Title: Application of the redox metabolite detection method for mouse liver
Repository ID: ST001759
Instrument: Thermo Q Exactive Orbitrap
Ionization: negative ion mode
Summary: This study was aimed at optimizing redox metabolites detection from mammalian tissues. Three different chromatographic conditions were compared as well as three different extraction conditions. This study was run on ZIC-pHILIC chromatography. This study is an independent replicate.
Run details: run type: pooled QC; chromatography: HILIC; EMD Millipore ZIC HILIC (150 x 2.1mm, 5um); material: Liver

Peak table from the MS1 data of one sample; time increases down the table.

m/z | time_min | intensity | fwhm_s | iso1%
426.799 | 20.37 | 3.7e4 | 17 | -
482.765 | 20.37 | 2.0e4 | 9 | -
173.118 | 20.37 | 1.5e4 | 15 | -
344.863 | 20.37 | 1.5e4 | 14 | -
168.013 | 20.40 | 2.2e4 | 15 | -
504.756 | 20.40 | 2.0e4 | 30 | -
74.968 | 20.40 | 1.9e4 | 24 | -
119.050 | 20.40 | 1.7e4 | 15 | -
448.790 | 20.42 | 6.4e4 | 36 | -
96.978 | 20.42 | 5.3e4 | 23 | -
326.188 | 20.42 | 3.0e4 | 3 | -
520.730 | 20.42 | 1.7e4 | 8 | -
506.754 | 20.42 | 1.6e4 | 5 | -
108.046 | 20.42 | 1.6e4 | 8 | -
488.783 | 20.44 | 2.8e4 | 29 | -
216.931 | 20.45 | 2.9e4 | 41 | -
344.824 | 20.45 | 2.8e4 | 24 | -
139.077 | 20.45 | 2.1e4 | 18 | -
123.009 | 20.45 | 1.9e4 | 69 | -
199.134 | 20.45 | 1.6e4 | 21 | -
420.816 | 20.45 | 1.5e4 | 11 | -
93.019 | 20.47 | 3.5e4 | 12 | -
105.056 | 20.47 | 1.7e4 | 20 | -
382.818 | 20.50 | 7.8e4 | 37 | -
139.976 | 20.50 | 3.7e4 | 38 | -
320.844 | 20.50 | 2.2e4 | 21 | -
262.904 | 20.50 | 2.0e4 | 9 | -
278.852 | 20.52 | 3.2e4 | 24 | -
149.010 | 20.52 | 1.6e4 | 8 | -
450.789 | 20.52 | 1.5e4 | 8 | -
564.714 | 20.52 | 1.5e4 | 8 | -
414.766 | 20.55 | 1.8e4 | 18 | -
514.772 | 20.55 | 1.5e4 | 8 | -
118.958 | 20.57 | 4.7e4 | 42 | -
262.878 | 20.57 | 3.2e4 | 35 | -
570.729 | 20.57 | 2.1e4 | 17 | -
466.762 | 20.57 | 1.9e4 | 5 | -
192.916 | 20.57 | 1.8e4 | 29 | -
201.113 | 20.57 | 1.6e4 | 9 | -
163.113 | 20.57 | 1.6e4 | 32 | -
162.948 | 20.57 | 1.5e4 | 23 | -
548.737 | 20.57 | 1.5e4 | 15 | -
284.268 | 20.57 | 1.5e4 | 14 | -
198.905 | 20.60 | 4.0e4 | 30 | -
480.738 | 20.60 | 2.9e4 | 19 | -
216.916 | 20.60 | 2.7e4 | 29 | -
384.816 | 20.60 | 2.4e4 | 14 | -
392.834 | 20.60 | 2.0e4 | 8 | -
304.870 | 20.60 | 1.7e4 | 12 | -
400.791 | 20.60 | 1.6e4 | 26 | -
376.801 | 20.62 | 2.2e4 | 30 | -
222.885 | 20.62 | 6.6e4 | 21 | -
398.793 | 20.62 | 5.5e4 | 27 | -
95.986 | 20.62 | 5.4e4 | 39 | -
464.764 | 20.62 | 4.7e4 | 21 | -
238.859 | 20.62 | 2.7e4 | 18 | -
93.019 | 20.62 | 2.3e4 | 12 | -
187.061 | 20.62 | 1.7e4 | 21 | -
586.703 | 20.62 | 1.5e4 | 17 | -
254.863 | 20.64 | 3.5e4 | 31 | -
298.877 | 20.65 | 3.5e4 | 27 | -
442.773 | 20.65 | 2.4e4 | 24 | -
348.841 | 20.65 | 1.6e4 | 33 | -
221.155 | 20.65 | 1.6e4 | 5 | -
126.020 | 20.65 | 1.6e4 | 21 | -
142.051 | 20.65 | 1.5e4 | 24 | -
358.800 | 20.67 | 6.0e4 | 19 | -
320.835 | 20.67 | 2.6e4 | 20 | -
338.846 | 20.67 | 1.9e4 | 33 | -
266.893 | 20.67 | 1.5e4 | 11 | -
166.958 | 20.67 | 1.5e4 | 11 | -
175.025 | 20.70 | 3.9e4 | 12 | -
154.916 | 20.70 | 3.8e4 | 33 | -
119.035 | 20.70 | 2.0e4 | 11 | -
125.097 | 20.70 | 1.7e4 | 38 | -
97.030 | 20.70 | 1.6e4 | 14 | -
145.087 | 20.70 | 1.6e4 | 14 | -
213.143 | 20.70 | 1.5e4 | 8 | -
292.828 | 20.72 | 2.1e4 | 23 | -
118.918 | 20.75 | 2.1e4 | 12 | -
395.969 | 20.75 | 1.6e4 | 9 | -
153.031 | 20.75 | 1.5e4 | 11 | -
330.860 | 20.77 | 1.7e4 | 6 | -
139.077 | 20.77 | 1.6e4 | 8 | -
116.072 | 20.80 | 1.6e4 | 17 | -
166.015 | 20.80 | 1.5e4 | 11 | -
414.813 | 20.82 | 1.9e4 | 9 | -
141.019 | 20.82 | 1.6e4 | 8 | -
114.952 | 20.82 | 1.5e4 | 21 | -
